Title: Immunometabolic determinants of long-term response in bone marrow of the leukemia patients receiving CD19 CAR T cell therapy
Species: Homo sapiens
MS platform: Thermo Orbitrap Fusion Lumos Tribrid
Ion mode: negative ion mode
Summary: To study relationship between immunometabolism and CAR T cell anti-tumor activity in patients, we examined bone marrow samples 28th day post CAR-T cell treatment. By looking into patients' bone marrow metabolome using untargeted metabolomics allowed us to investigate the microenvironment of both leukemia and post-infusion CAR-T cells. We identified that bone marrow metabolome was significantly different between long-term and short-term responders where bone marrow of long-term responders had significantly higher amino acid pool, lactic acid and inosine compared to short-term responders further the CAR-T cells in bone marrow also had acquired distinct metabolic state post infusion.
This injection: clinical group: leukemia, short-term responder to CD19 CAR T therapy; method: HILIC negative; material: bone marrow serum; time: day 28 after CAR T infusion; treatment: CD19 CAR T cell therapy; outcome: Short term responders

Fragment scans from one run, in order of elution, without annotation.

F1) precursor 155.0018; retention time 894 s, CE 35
dominant:
59.0134

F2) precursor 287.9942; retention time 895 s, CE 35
dominant:
59.0134
minor:
143.9514

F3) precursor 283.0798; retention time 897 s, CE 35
dominant:
283.0793
intermediate:
59.0135, 85.0294, 153.0831, 268.0553
minor:
53.0107, 53.0713

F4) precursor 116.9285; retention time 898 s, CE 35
dominant:
99.9253, 116.9280
minor:
59.0134, 73.0291

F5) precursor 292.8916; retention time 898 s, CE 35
dominant:
221.1538
intermediate:
71.0135, 96.9596, 136.0887, 192.1148, 193.1590, 220.1460, 236.1046
minor:
177.0915, 205.1226

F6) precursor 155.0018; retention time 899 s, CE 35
dominant:
59.0134

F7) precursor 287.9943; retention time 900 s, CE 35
dominant:
59.0134
minor:
143.9512, 203.9720

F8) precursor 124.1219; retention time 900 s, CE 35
dominant:
124.1213
intermediate:
41.9982, 66.0346, 94.0294
minor:
66.9105, 78.9060
